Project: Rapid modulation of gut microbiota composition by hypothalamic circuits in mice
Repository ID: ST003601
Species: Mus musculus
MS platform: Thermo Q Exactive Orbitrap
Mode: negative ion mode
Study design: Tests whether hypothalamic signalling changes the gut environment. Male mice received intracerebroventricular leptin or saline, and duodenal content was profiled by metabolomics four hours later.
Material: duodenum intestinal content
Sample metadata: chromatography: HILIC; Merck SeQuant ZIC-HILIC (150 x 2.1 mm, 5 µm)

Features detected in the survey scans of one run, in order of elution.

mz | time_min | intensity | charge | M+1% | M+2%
115.0413 | 31.02 | 2.3e4 | - | - | -
66.0097 | 31.07 | 4.3e5 | - | - | -
90.9811 | 31.07 | 1.7e5 | - | - | -
182.9221 | 31.07 | 8.1e4 | - | - | -
157.0518 | 31.07 | 3.7e4 | - | - | -
255.0096 | 31.07 | 3.3e4 | - | - | -
94.0166 | 31.07 | 3.2e4 | - | - | -
146.9479 | 31.07 | 1.7e4 | - | - | -
183.0052 | 31.13 | 1.2e5 | - | - | -
137.0004 | 31.13 | 6.4e4 | - | - | -
112.9828 | 31.13 | 5.7e4 | - | - | -
185.8963 | 31.13 | 3.4e4 | - | - | -
173.0575 | 31.13 | 2.6e4 | - | - | -
189.0420 | 31.13 | 2.3e4 | - | - | -
182.9828 | 31.18 | 4.4e5 | - | - | -
91.0277 | 31.18 | 1.3e5 | - | - | -
219.0149 | 31.18 | 2.7e4 | - | - | -
145.9248 | 31.18 | 2.6e4 | - | - | -
112.0054 | 31.18 | 2.4e4 | - | - | -
199.0197 | 31.18 | 2.0e4 | - | - | -
61.9900 | 31.23 | 6.1e4 | - | - | -
129.9375 | 31.23 | 4.0e4 | - | - | -
68.0142 | 31.23 | 2.7e4 | - | - | -
161.9147 | 31.23 | 2.0e4 | - | - | -
91.0280 | 31.29 | 1.4e5 | - | - | -
194.0831 | 31.29 | 2.6e4 | - | - | -
132.8691 | 31.34 | 7.4e5 | - | - | -
82.9724 | 31.34 | 5.0e5 | - | - | -
201.1252 | 31.34 | 4.3e4 | - | - | -
228.9016 | 31.34 | 4.3e4 | - | - | -
280.8541 | 31.34 | 3.0e4 | - | - | -
424.1775 | 31.34 | 3.0e4 | - | - | -
156.0319 | 31.34 | 2.9e4 | - | - | -
82.0302 | 31.34 | 2.4e4 | - | - | -
130.0884 | 31.34 | 1.8e4 | - | - | -
135.8960 | 31.40 | 3.5e4 | - | - | -
119.9871 | 31.40 | 2.9e4 | - | - | -
156.0676 | 31.40 | 2.6e4 | - | - | -
201.1136 | 31.40 | 2.5e4 | - | - | -
199.0379 | 31.40 | 2.2e4 | - | - | -
177.9141 | 31.40 | 2.1e4 | - | - | -
400.2794 | 31.40 | 1.9e4 | - | - | -
83.0256 | 31.45 | 4.3e5 | - | - | -
74.9404 | 31.50 | 3.0e4 | - | - | -
183.0092 | 31.50 | 2.4e4 | - | - | -
157.8731 | 31.50 | 2.3e4 | - | - | -
218.8773 | 31.50 | 2.1e4 | - | - | -
183.0180 | 31.50 | 2.0e4 | - | - | -
329.9228 | 31.56 | 2.7e4 | - | - | -
195.9770 | 31.56 | 2.7e4 | - | - | -
134.8960 | 31.61 | 1.3e5 | - | - | -
137.0003 | 31.61 | 5.4e4 | - | - | -
180.9246 | 31.61 | 2.8e4 | - | - | -
99.0096 | 31.61 | 2.7e4 | - | - | -
295.2280 | 31.61 | 2.7e4 | - | - | -
450.2865 | 31.61 | 2.7e4 | - | - | -
148.0449 | 31.61 | 2.6e4 | - | - | -
183.0127 | 31.61 | 2.5e4 | - | - | -
298.1562 | 31.61 | 2.4e4 | - | - | -
137.0117 | 31.61 | 2.4e4 | - | - | -
66.0097 | 31.66 | 4.5e5 | - | - | -
91.0131 | 31.66 | 3.8e4 | - | - | -
160.0416 | 31.66 | 3.2e4 | - | - | -
132.0216 | 31.66 | 2.2e4 | - | - | -
179.0362 | 31.72 | 3.4e4 | - | - | -
229.9376 | 31.72 | 3.2e4 | - | - | -
94.0122 | 31.72 | 2.9e4 | - | - | -
203.0572 | 31.72 | 2.2e4 | - | - | -
246.9816 | 31.72 | 2.1e4 | - | - | -
307.8733 | 31.72 | 2.1e4 | - | - | -
83.0255 | 31.77 | 4.5e5 | 1 | 5 | -
159.9732 | 31.77 | 2.5e4 | - | - | -
151.0411 | 31.77 | 2.1e4 | - | - | -
229.0865 | 31.83 | 3.6e4 | - | - | -
112.8973 | 31.83 | 3.1e4 | - | - | -
204.9326 | 31.83 | 2.5e4 | - | - | -
167.9980 | 31.83 | 2.4e4 | - | - | -
169.0882 | 31.83 | 2.2e4 | - | - | -
204.0422 | 31.83 | 1.9e4 | - | - | -
172.8691 | 31.83 | 1.9e4 | - | - | -
142.0157 | 31.83 | 1.8e4 | - | - | -
68.0142 | 31.88 | 2.6e4 | - | - | -
124.0086 | 31.93 | 3.3e4 | - | - | -
121.9526 | 31.93 | 2.5e4 | - | - | -
146.0293 | 31.93 | 2.1e4 | - | - | -
145.0161 | 31.93 | 2.1e4 | - | - | -
143.8663 | 31.93 | 1.9e4 | - | - | -
217.0719 | 31.93 | 1.9e4 | - | - | -
132.8691 | 31.99 | 8.7e5 | - | - | -
183.0052 | 31.99 | 1.6e5 | - | - | -
266.1507 | 31.99 | 2.6e4 | - | - | -
136.0357 | 32.04 | 2.6e4 | - | - | -
181.0263 | 32.04 | 2.6e4 | - | - | -
86.9974 | 32.04 | 2.0e4 | - | - | -
61.9902 | 32.10 | 6.2e4 | - | - | -
137.0004 | 32.10 | 6.1e4 | - | - | -
129.9375 | 32.10 | 2.4e4 | - | - | -
166.0553 | 32.10 | 2.4e4 | - | - | -
158.0580 | 32.10 | 2.4e4 | - | - | -
177.0315 | 32.10 | 1.8e4 | - | - | -
99.9268 | 32.15 | 3.2e4 | - | - | -
193.0876 | 32.15 | 2.8e4 | - | - | -
112.9558 | 32.15 | 2.6e4 | - | - | -
128.9305 | 32.15 | 2.2e4 | - | - | -
135.8959 | 32.15 | 1.7e4 | - | - | -
135.0213 | 32.20 | 5.8e4 | - | - | -
348.8690 | 32.20 | 1.7e4 | - | - | -
132.9931 | 32.26 | 8.1e5 | - | - | -
90.9812 | 32.26 | 1.4e5 | - | - | -
91.0177 | 32.26 | 3.1e4 | - | - | -
313.0986 | 32.26 | 2.6e4 | - | - | -
216.8809 | 32.31 | 4.1e4 | - | - | -
90.9858 | 32.31 | 2.6e4 | - | - | -
120.9292 | 32.31 | 2.4e4 | - | - | -
119.9872 | 32.31 | 2.1e4 | - | - | -
146.9620 | 32.37 | 5.5e4 | - | - | -
167.0472 | 32.37 | 2.8e4 | - | - | -
289.0673 | 32.37 | 2.6e4 | - | - | -
218.8767 | 32.37 | 2.5e4 | - | - | -
172.0988 | 32.37 | 2.0e4 | - | - | -
144.0467 | 32.37 | 1.9e4 | - | - | -
187.1094 | 32.42 | 2.7e4 | - | - | -
94.0166 | 32.42 | 2.7e4 | - | - | -
245.8949 | 32.42 | 2.2e4 | - | - | -
183.0573 | 32.48 | 5.8e4 | - | - | -
202.9578 | 32.48 | 2.4e4 | - | - | -
82.9724 | 32.53 | 4.7e5 | - | - | -
159.8464 | 32.53 | 2.4e4 | - | - | -
213.9116 | 32.59 | 2.8e4 | - | - | -
109.0170 | 32.59 | 2.6e4 | - | - | -
403.3069 | 32.64 | 2.4e4 | - | - | -
